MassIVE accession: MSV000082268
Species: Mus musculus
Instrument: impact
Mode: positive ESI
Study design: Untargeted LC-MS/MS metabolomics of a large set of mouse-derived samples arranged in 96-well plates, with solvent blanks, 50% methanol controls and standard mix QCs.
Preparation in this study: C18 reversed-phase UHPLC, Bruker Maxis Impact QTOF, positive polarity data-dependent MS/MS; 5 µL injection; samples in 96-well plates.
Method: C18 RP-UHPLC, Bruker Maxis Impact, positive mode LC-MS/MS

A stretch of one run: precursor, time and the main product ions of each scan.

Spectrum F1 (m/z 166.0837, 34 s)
VS (> 60 %): 103.052, 120.079. M (5–25 %): 84.957, 104.054, 121.081. W (≤ 5 %): 91.052.

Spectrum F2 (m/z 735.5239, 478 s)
VS (> 60 %): 735.524. M (5–25 %): 313.205, 331.211, 369.232, 387.240, 625.477. W (≤ 5 %): 295.194, 296.204, 314.208, 405.210, 626.472.

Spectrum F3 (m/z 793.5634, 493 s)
VS (> 60 %): 793.565.

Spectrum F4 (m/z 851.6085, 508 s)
VS (> 60 %): 851.609.

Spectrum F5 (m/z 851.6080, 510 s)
VS (> 60 %): 851.609. W (≤ 5 %): 173.155.

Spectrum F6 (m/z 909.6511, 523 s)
VS (> 60 %): 909.652. W (≤ 5 %): 173.152.

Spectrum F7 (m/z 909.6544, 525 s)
VS (> 60 %): 909.653. W (≤ 5 %): 909.951.

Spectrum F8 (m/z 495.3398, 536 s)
VS (> 60 %): 495.340.

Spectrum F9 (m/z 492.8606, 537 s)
VS (> 60 %): 184.890.

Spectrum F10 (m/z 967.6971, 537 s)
VS (> 60 %): 967.694. W (≤ 5 %): 173.149.

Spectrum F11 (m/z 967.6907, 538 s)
VS (> 60 %): 967.694.

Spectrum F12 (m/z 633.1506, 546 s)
VS (> 60 %): 633.149. M (5–25 %): 223.061, 299.060, 301.055, 355.069, 357.066, 358.067. W (≤ 5 %): 225.057, 268.994, 283.043, 287.003, 300.065, 343.011, 356.067, 359.030, 361.026, 373.098.

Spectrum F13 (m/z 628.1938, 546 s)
VS (> 60 %): 355.068. S (25–60 %): 223.063, 281.049, 285.008, 299.060, 371.099. M (5–25 %): 225.039, 266.997, 282.053, 300.060, 301.051, 341.013, 356.069, 357.069, 359.029, 361.025, 372.103, 429.090.

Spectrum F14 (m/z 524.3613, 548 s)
VS (> 60 %): 524.361. M (5–25 %): 522.597. W (≤ 5 %): 507.420.

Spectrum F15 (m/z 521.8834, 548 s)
VS (> 60 %): 173.149.

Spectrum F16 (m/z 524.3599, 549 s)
VS (> 60 %): 524.360. W (≤ 5 %): 115.113, 173.150, 507.418, 522.598.

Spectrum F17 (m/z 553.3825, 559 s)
VS (> 60 %): 553.381. S (25–60 %): 550.627. M (5–25 %): 551.633.

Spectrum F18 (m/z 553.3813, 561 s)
VS (> 60 %): 553.380. M (5–25 %): 550.629, 551.632.

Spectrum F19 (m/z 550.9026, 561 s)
VS (> 60 %): 115.109, 117.091, 173.154, 282.276.

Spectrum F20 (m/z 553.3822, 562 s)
VS (> 60 %): 553.381. W (≤ 5 %): 115.112, 550.628, 551.633.

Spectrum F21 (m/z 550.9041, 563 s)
VS (> 60 %): 173.152. S (25–60 %): 429.285, 485.348.

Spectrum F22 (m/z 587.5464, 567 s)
VS (> 60 %): 587.548. W (≤ 5 %): 558.013.

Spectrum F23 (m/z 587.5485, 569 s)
VS (> 60 %): 587.549. W (≤ 5 %): 558.028.

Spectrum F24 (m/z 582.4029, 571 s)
VS (> 60 %): 582.403. W (≤ 5 %): 581.290.

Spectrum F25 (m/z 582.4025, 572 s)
VS (> 60 %): 582.403. W (≤ 5 %): 173.159, 558.022.

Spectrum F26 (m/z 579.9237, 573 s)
VS (> 60 %): 173.152. S (25–60 %): 115.111.

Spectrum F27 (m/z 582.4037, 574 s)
VS (> 60 %): 582.403. W (≤ 5 %): 173.148.

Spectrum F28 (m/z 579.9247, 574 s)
VS (> 60 %): 173.150. S (25–60 %): 115.111, 174.154. M (5–25 %): 387.277, 427.302, 563.386.

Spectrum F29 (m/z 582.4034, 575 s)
VS (> 60 %): 582.403. W (≤ 5 %): 173.151.

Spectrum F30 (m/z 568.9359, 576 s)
VS (> 60 %): 173.151, 282.277, 310.308. S (25–60 %): 115.109, 117.088, 311.314, 371.236, 429.280. M (5–25 %): 59.050, 231.192, 283.281, 299.301, 311.217, 327.336, 369.260, 387.276, 427.300, 503.356.

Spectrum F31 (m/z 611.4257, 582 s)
VS (> 60 %): 611.422, 611.925.

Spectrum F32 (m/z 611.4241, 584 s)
VS (> 60 %): 611.424.

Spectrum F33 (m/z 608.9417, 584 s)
VS (> 60 %): 115.109, 173.153, 605.421.

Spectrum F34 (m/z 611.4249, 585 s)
VS (> 60 %): 611.424. W (≤ 5 %): 115.110, 173.150, 609.344.

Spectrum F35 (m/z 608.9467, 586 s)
VS (> 60 %): 115.111, 173.150. S (25–60 %): 117.088, 387.267, 427.304.

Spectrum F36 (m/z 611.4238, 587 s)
VS (> 60 %): 611.424. W (≤ 5 %): 115.109.

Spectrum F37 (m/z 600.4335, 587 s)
VS (> 60 %): 173.152. S (25–60 %): 115.110, 117.089, 371.237. M (5–25 %): 81.030, 174.154, 175.129, 231.191, 255.157, 311.218, 369.263, 387.271, 427.301, 429.279, 445.313, 487.325, 503.356, 543.388.

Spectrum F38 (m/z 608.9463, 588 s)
VS (> 60 %): 115.110, 173.150. S (25–60 %): 231.188. M (5–25 %): 117.085, 289.244, 389.250.

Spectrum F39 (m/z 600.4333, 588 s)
VS (> 60 %): 115.110, 173.151. S (25–60 %): 117.089, 311.218, 369.262, 371.235, 429.280. M (5–25 %): 81.030, 116.115, 174.155, 231.195, 233.171, 427.304, 445.316, 485.346, 487.323, 503.354, 543.388.

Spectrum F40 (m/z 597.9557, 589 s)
VS (> 60 %): 115.109, 173.151. M (5–25 %): 116.113, 117.087, 231.193, 311.215, 313.193, 369.256, 371.237, 387.274, 427.303, 429.280, 485.343, 487.324, 503.353, 543.383, 545.371, 561.398.

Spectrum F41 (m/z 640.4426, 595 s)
VS (> 60 %): 640.446.

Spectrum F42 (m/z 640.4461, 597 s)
VS (> 60 %): 640.445. W (≤ 5 %): 173.150.

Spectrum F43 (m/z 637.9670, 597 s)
VS (> 60 %): 173.151. S (25–60 %): 115.110.

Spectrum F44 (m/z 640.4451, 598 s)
VS (> 60 %): 640.445. W (≤ 5 %): 115.109, 173.150.

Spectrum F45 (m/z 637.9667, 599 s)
VS (> 60 %): 173.152. S (25–60 %): 115.110, 117.088, 185.131, 214.155, 231.192. M (5–25 %): 371.238.

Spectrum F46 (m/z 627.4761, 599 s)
VS (> 60 %): 173.151. S (25–60 %): 115.110, 117.088, 624.037. M (5–25 %): 174.154, 231.194, 255.152, 311.217, 313.199, 369.261, 371.238, 387.271, 427.300, 429.280, 445.311, 485.340, 487.322, 625.028.

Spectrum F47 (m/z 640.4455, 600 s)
VS (> 60 %): 640.446. W (≤ 5 %): 173.151.

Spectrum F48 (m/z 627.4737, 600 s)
VS (> 60 %): 115.110, 173.151. S (25–60 %): 311.217, 624.034. M (5–25 %): 81.030, 117.088, 174.154, 231.193, 233.173, 313.198, 369.259, 371.238, 387.268, 427.303, 429.283, 445.318, 487.324, 543.389.

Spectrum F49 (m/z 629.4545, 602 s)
VS (> 60 %): 173.151. S (25–60 %): 115.109. M (5–25 %): 81.030, 116.114, 117.089, 174.152, 185.133, 231.195, 311.218, 369.259, 371.237, 387.269, 427.302, 429.283, 445.312, 485.342, 487.328, 545.367.

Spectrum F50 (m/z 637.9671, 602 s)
VS (> 60 %): 173.150. S (25–60 %): 115.110, 231.191. M (5–25 %): 117.092, 174.155, 185.134, 369.261, 429.279, 447.296.

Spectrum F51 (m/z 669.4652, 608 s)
VS (> 60 %): 669.465.

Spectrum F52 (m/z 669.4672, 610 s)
VS (> 60 %): 669.468. W (≤ 5 %): 173.153.

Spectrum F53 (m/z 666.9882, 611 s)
VS (> 60 %): 115.110, 173.151. S (25–60 %): 185.131, 664.474.

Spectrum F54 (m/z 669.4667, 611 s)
VS (> 60 %): 669.466. W (≤ 5 %): 115.109, 173.151.

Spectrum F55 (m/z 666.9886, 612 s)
VS (> 60 %): 173.151. S (25–60 %): 115.107. M (5–25 %): 231.193.

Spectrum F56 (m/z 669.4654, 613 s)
VS (> 60 %): 669.466. W (≤ 5 %): 115.110, 173.153.

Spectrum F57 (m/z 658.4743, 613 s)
VS (> 60 %): 173.151. S (25–60 %): 115.110. M (5–25 %): 117.090, 174.156, 185.132, 231.192, 289.232, 311.214, 369.254, 371.235, 387.276, 427.300, 429.279, 445.313, 446.312, 485.342, 487.322, 543.381.

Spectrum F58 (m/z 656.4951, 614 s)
VS (> 60 %): 173.151. S (25–60 %): 115.110. M (5–25 %): 117.087, 185.130, 231.192, 233.174, 311.216, 369.259, 371.238, 387.267, 427.300, 429.279, 430.284, 485.343, 487.322, 503.350, 543.387, 601.433.

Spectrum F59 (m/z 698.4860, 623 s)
VS (> 60 %): 698.486.

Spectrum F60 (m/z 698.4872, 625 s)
VS (> 60 %): 698.488. W (≤ 5 %): 115.109, 173.149, 185.133, 231.195.
